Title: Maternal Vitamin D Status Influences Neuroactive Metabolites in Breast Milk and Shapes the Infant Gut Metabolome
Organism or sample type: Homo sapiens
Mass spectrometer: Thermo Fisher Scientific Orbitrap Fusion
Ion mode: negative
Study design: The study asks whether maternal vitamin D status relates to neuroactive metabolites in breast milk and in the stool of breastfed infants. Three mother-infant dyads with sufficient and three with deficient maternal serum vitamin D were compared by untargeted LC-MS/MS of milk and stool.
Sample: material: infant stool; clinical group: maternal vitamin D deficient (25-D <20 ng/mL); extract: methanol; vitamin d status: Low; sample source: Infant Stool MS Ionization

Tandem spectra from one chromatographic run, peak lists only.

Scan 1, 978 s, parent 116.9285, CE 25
- 116.9282(100)
- 99.9255(53)
- 73.0291(19)
- 71.0499(1)
- 99.0085(1)

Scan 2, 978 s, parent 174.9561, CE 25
- 146.9610(100)
- 118.9660(49)
- 150.9388(19)
- 174.9560(16)
- 137.9688(11)
- 137.9618(11)

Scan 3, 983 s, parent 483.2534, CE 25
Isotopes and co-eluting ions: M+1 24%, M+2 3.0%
- 202.0788(100)
- 202.1011(11)
- 278.1587(6)
- 262.1815(6)
- 202.1075(4)
- 169.1058(3)
- 252.1795(3)
- 82.0660(2)
- 201.0713(2)

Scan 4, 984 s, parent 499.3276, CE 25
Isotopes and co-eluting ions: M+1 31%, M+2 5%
- 202.0788(100)
- 499.3276(46)
- 202.1011(10)
- 202.0502(8)
- 453.3220(5)
- 202.1136(3)
- 202.8869(2)

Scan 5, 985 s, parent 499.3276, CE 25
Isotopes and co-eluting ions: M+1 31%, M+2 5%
- 202.0788(100)
- 499.3293(16)
- 202.1011(10)
- 202.1079(5)
- 202.8872(4)
- 453.3224(3)
- 202.0379(3)
- 454.3258(3)
- 202.1126(2)

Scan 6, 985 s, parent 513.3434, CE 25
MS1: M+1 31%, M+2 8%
- 202.0788(100)
- 467.3391(14)
- 202.1010(10)
- 202.0505(7)
- 202.1074(5)
- 468.3421(2)
- 202.8886(2)
- 513.3445(2)

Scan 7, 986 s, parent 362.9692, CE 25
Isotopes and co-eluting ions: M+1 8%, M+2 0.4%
- 202.0788(100)
- 318.9798(56)
- 168.9893(53)
- 118.9923(18)
- 202.0960(13)
- 202.1009(11)
- 202.1075(4)
- 202.0446(4)
- 202.1139(3)
- 202.8869(2)
- 319.0017(2)

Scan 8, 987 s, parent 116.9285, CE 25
- 116.9282(100)
- 99.9255(43)
- 73.0291(16)
- 99.0088(2)
- 71.0498(2)
- 58.9518(1)

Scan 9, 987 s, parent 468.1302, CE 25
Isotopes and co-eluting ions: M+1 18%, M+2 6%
- 202.0788(100)
- 376.1197(12)
- 202.1011(11)
- 394.1307(9)
- 378.1351(8)
- 202.0443(5)
- 291.0180(5)
- 202.1074(3)
- 306.0230(2)
- 202.1195(2)
- 309.0287(2)

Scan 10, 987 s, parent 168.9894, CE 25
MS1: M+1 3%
- 168.9893(100)
- 84.8188(3)
- 67.3102(2)
- 116.3171(2)
- 69.6360(2)
- 65.8045(2)
- 73.7588(2)
- 153.4051(2)

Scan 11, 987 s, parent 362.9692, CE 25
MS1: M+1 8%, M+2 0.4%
- 202.0788(100)
- 168.9894(40)
- 318.9796(31)
- 118.9924(12)
- 202.1011(10)
- 202.0501(8)
- 202.8869(3)
- 319.9836(3)
- 202.1195(2)
- 150.9406(2)

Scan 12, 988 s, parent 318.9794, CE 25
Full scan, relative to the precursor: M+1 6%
- 168.9893(100)
- 318.9797(59)
- 202.0788(57)
- 118.9923(39)
- 202.1011(6)
- 202.1075(4)

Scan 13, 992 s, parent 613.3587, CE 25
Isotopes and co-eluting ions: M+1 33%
- 202.0788(100)
- 613.3610(28)
- 202.1012(11)
- 202.8868(4)
- 202.1137(3)

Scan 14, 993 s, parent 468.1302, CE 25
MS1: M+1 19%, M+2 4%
- 202.0788(100)
- 423.2750(56)
- 394.1296(12)
- 202.1011(9)
- 376.1193(9)
- 440.1357(8)
- 395.1318(7)
- 202.0504(6)
- 377.1219(6)
- 441.1364(5)
- 422.1239(5)
- 423.1273(4)
- 378.1344(4)
- 202.1135(4)
- 202.1078(4)
- 202.0379(3)
- 379.1366(3)
- 291.0171(3)
- 202.0410(2)
- 412.1389(2)
- 396.1301(2)
- 442.1356(2)

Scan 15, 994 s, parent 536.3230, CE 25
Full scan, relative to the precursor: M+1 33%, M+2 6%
- 202.0788(100)
- 536.3248(29)
- 202.1012(11)
- 128.0351(7)
- 407.2800(5)
- 408.2832(4)
- 202.8881(3)
- 202.1139(3)

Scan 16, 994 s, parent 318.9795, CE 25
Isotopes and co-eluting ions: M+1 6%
- 168.9893(100)
- 202.0788(96)
- 318.9798(84)
- 118.9923(38)
- 202.1010(11)
- 169.9927(5)
- 202.1074(4)
- 202.8870(4)
- 202.1138(3)

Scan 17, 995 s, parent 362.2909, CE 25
- 202.0788(100)
- 318.9798(84)
- 168.9894(73)
- 118.9923(21)
- 202.1010(11)
- 202.1075(5)

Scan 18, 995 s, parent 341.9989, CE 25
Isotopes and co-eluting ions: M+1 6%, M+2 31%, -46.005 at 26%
- 202.0788(100)
- 252.0044(12)
- 202.1011(10)
- 202.0504(7)
- 295.9943(7)
- 202.1074(4)
- 211.1526(3)
- 150.9357(3)
- 202.1138(2)

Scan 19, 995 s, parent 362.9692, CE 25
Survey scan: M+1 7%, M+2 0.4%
- 202.0788(100)
- 168.9893(60)
- 318.9796(57)
- 118.9923(20)
- 202.1012(12)
- 202.1074(6)
- 202.1139(3)
- 319.9834(3)

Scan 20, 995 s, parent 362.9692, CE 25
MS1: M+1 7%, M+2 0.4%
- 202.0788(100)
- 318.9796(49)
- 168.9893(41)
- 118.9924(14)
- 202.0497(10)
- 202.1014(8)
- 319.9833(4)
- 202.1145(3)
- 150.9382(3)
- 169.9932(3)

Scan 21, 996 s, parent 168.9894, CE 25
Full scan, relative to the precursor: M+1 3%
- 168.9894(100)
- 127.9199(3)
- 91.0362(2)
- 130.0893(2)
- 53.0093(2)
- 112.9660(2)

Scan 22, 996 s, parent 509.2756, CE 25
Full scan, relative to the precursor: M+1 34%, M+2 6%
- 202.0788(100)
- 193.0354(28)
- 202.1012(11)
- 113.0241(5)
- 202.1074(5)
- 131.0351(2)
- 72.9928(2)

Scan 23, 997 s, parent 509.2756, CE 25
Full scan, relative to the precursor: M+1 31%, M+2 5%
- 202.0788(100)
- 193.0354(15)
- 509.2772(13)
- 202.1012(11)
- 202.0433(6)
- 202.1077(6)
- 113.0242(3)
- 194.0388(3)
- 465.3068(2)

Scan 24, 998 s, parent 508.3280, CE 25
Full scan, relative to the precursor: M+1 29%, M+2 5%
- 202.0788(100)
- 193.0354(19)
- 508.3294(16)
- 464.3028(9)
- 202.1013(8)
- 202.0499(8)
- 465.3063(5)
- 113.0242(4)
- 202.1139(3)
- 72.9927(2)
- 74.0245(2)

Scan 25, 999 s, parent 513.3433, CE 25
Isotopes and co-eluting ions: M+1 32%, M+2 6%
- 202.0788(100)
- 513.3448(12)
- 202.1010(10)
- 202.0434(5)
- 202.1075(4)
- 202.8866(3)
- 467.3388(2)

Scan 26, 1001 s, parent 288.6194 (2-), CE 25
- 202.0788(100)
- 288.6200(21)
- 202.1012(9)
- 202.1073(4)
- 202.0444(4)
- 96.9600(2)
- 202.1147(2)
- 173.5504(2)

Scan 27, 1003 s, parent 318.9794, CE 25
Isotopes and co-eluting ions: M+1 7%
- 168.9893(100)
- 318.9798(67)
- 202.0788(56)
- 118.9923(38)
- 202.1010(7)
- 202.1074(3)
- 202.8891(2)
- 202.0444(2)

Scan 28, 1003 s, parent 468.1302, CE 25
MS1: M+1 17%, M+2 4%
- 202.0788(100)
- 394.1304(26)
- 376.1198(24)
- 422.1259(17)
- 440.1362(17)
- 378.1355(13)
- 202.1010(9)
- 202.0500(7)
- 202.1075(4)
- 395.1315(4)
- 291.0182(4)
- 377.1219(4)
- 441.1389(3)
- 309.0285(3)
- 412.1411(3)
- 306.0237(3)
- 379.1374(2)
- 218.0434(2)

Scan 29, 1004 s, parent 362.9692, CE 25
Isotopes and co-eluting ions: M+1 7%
- 202.0788(100)
- 168.9893(47)
- 318.9797(40)
- 118.9923(16)
- 202.1011(12)
- 202.1074(5)
- 319.9825(3)
- 202.8879(3)
- 150.9373(2)

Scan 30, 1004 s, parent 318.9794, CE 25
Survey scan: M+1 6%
- 168.9893(100)
- 202.0788(93)
- 318.9797(67)
- 118.9923(36)
- 202.0959(12)
- 202.1010(11)
- 202.1075(6)
- 169.9927(5)
- 201.0713(2)

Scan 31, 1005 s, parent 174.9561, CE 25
- 146.9610(100)
- 118.9659(42)
- 150.9426(18)
- 150.9363(14)
- 55.9431(11)

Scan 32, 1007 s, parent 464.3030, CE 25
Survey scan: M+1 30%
- 202.0788(100)
- 202.1012(10)
- 202.0500(7)
- 202.1139(3)
- 202.8883(2)

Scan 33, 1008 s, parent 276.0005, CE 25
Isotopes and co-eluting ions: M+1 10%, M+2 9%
- 202.0788(100)
- 196.0438(87)
- 276.0008(28)
- 181.0203(21)
- 202.1012(10)
- 202.1074(5)
- 202.0387(4)
- 197.0475(4)
- 202.8869(3)
- 202.0424(3)

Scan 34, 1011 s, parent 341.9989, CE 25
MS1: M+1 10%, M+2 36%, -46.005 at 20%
- 202.0788(100)
- 252.0045(12)
- 202.1012(10)
- 202.0500(7)
- 295.9942(7)
- 211.1526(5)
- 314.0052(4)
- 255.1425(3)
- 202.1139(3)
- 202.8881(2)

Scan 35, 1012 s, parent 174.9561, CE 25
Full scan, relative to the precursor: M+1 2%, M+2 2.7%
- 146.9610(100)
- 118.9659(34)
- 150.9371(22)
- 147.8610(12)
- 172.1145(11)
- 68.9163(10)
- 84.9703(10)

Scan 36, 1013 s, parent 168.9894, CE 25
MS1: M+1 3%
- 168.9893(100)
- 115.9140(3)
- 165.2556(3)
- 83.7487(3)
- 91.1600(3)
- 138.2195(3)
- 66.2031(3)
- 92.4512(2)
- 69.5819(2)
- 64.0645(2)
- 69.3125(2)
- 59.6303(2)

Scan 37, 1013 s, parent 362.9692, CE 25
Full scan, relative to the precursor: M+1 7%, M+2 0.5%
- 202.0788(100)
- 168.9893(59)
- 318.9798(58)
- 118.9923(20)
- 202.1013(13)
- 202.0497(6)
- 202.0373(6)
- 202.1139(4)
- 319.9830(3)

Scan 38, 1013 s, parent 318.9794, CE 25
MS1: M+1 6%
- 168.9893(100)
- 318.9798(77)
- 202.0788(62)
- 118.9923(43)
- 202.1011(7)
- 202.1140(2)

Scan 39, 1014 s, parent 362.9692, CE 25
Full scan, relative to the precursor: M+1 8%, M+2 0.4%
- 202.0788(100)
- 168.9894(47)
- 318.9795(40)
- 118.9924(13)
- 202.1012(11)
- 202.0500(8)
- 202.1138(5)
- 202.1074(4)
- 319.9832(3)

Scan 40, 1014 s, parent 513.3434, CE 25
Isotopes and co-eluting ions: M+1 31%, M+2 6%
- 202.0788(100)
- 202.1012(10)
- 202.0501(8)
- 513.3445(6)
- 202.1138(3)
- 467.3379(3)
- 202.8889(2)

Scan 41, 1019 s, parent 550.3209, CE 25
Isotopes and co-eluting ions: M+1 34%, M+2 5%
- 202.0788(100)
- 120.0122(12)
- 202.1009(10)
- 202.0435(9)
- 550.3216(6)
- 202.1078(5)
- 202.8871(3)
- 429.3017(2)

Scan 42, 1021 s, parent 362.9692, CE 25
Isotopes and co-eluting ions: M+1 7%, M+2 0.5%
- 202.0788(100)
- 318.9798(69)
- 168.9893(61)
- 202.0959(27)
- 118.9923(18)
- 202.1008(15)
- 202.1071(6)
- 202.1141(5)
- 319.9831(2)
- 202.8887(2)

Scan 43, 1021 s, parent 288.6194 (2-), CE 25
- 202.0788(100)
- 288.6200(24)
- 202.1012(10)
- 202.0500(8)
- 202.1140(4)
- 202.1074(3)
- 202.8854(2)

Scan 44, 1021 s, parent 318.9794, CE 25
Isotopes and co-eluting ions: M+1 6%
- 168.9893(100)
- 318.9797(94)
- 202.0788(54)
- 118.9923(42)
- 202.1011(6)
- 202.1074(3)

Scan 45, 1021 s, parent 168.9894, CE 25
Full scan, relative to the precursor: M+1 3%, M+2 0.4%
- 168.9893(100)
- 158.8194(2)
- 90.4656(2)
- 146.0916(2)
- 137.6503(2)
- 89.1859(2)

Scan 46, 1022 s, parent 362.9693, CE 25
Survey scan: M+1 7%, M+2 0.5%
- 202.0788(100)
- 168.9893(44)
- 318.9798(37)
- 118.9923(13)
- 202.1010(11)
- 202.1075(5)
- 202.1139(3)
- 201.0714(2)
- 319.9827(2)

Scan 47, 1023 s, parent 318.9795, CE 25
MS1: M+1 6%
- 168.9893(100)
- 202.0788(89)
- 318.9798(60)
- 118.9923(38)
- 202.1011(10)
- 169.9927(6)
- 202.1074(4)
- 202.0445(4)

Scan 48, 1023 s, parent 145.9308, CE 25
- 83.0498(100)
- 100.9333(77)
- 101.0605(70)
- 100.8896(41)
- 93.9592(40)

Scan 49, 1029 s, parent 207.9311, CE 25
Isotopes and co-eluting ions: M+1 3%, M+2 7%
- 202.0788(100)
- 202.1010(9)
- 202.1075(5)
- 101.9406(5)
- 145.9307(4)
- 150.9402(3)
- 117.9357(3)

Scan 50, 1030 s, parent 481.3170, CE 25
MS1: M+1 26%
- 202.0788(100)
- 202.1012(10)
- 202.0435(6)
- 202.1077(6)
- 202.8882(3)
- 202.0306(2)

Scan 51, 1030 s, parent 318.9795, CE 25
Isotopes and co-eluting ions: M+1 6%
- 202.0788(100)
- 168.9893(98)
- 318.9798(65)
- 118.9923(42)
- 202.1011(10)
- 202.0500(6)
- 169.9927(6)
- 202.1138(5)
- 202.1075(5)

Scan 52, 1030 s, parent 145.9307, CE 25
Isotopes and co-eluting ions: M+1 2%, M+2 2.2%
- 101.0605(100)
- 100.9334(93)
- 83.0498(79)
- 84.1059(35)
- 91.0805(32)

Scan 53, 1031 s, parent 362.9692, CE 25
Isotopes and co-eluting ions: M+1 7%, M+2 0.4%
- 202.0788(100)
- 168.9893(71)
- 318.9797(56)
- 118.9924(22)
- 202.1011(11)
- 202.1075(6)
- 319.9832(5)
- 202.1193(2)

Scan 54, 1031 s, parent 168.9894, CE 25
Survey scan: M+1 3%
- 168.9893(100)
- 150.9402(3)
- 153.0415(3)
- 57.8949(2)

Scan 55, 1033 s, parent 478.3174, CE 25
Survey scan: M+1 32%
- 202.0788(100)
- 202.1010(10)
- 202.0504(7)
- 202.1078(4)
- 88.0401(2)

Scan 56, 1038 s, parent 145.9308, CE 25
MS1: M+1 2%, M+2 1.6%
- 101.0604(100)
- 83.0499(76)
- 100.9334(70)
- 51.0314(36)
- 68.9235(33)
- 126.1675(29)

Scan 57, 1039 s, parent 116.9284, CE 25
- 116.9282(100)
- 99.9255(48)
- 73.0291(19)
- 99.0083(2)
- 108.0205(1)

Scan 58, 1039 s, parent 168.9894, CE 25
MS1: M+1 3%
- 168.9893(100)
- 59.6733(3)
- 124.7761(3)
- 167.0391(3)
- 117.8165(3)
- 80.2123(3)
- 144.7637(3)
- 84.3304(2)
- 106.0546(2)
- 86.8024(2)

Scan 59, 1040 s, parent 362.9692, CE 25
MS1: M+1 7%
- 202.0788(100)
- 168.9893(65)
- 318.9798(58)
- 118.9924(22)
- 202.1011(12)
- 202.1074(5)
- 202.8879(4)
- 202.0386(4)
- 202.1138(3)
- 319.9823(3)
- 201.0708(3)
- 319.0014(2)

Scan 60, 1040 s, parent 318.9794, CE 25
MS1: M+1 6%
- 168.9893(100)
- 318.9798(79)
- 202.0788(60)
- 118.9923(37)
- 202.1012(7)
- 202.1075(3)
- 202.8855(2)
- 202.0385(2)
- 202.1136(2)

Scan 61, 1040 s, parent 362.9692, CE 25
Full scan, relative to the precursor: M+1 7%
- 202.0788(100)
- 168.9893(44)
- 318.9798(43)
- 118.9924(15)
- 202.1012(11)
- 202.1075(6)
- 202.0444(6)
- 202.8872(4)
- 202.0495(4)
- 319.9828(4)
- 202.1197(3)

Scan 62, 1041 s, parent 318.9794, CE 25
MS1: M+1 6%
- 202.0788(100)
- 168.9893(99)
- 318.9797(59)
- 118.9923(38)
- 202.1010(10)
- 169.9930(6)
- 202.8887(6)
- 202.1074(5)
- 202.1142(3)
- 150.9351(2)
- 150.9418(2)

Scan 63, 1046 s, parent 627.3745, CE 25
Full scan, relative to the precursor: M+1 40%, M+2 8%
- 202.0788(100)
- 627.3745(45)
- 202.0500(10)
- 202.1013(9)
- 202.1141(4)
- 202.8875(3)
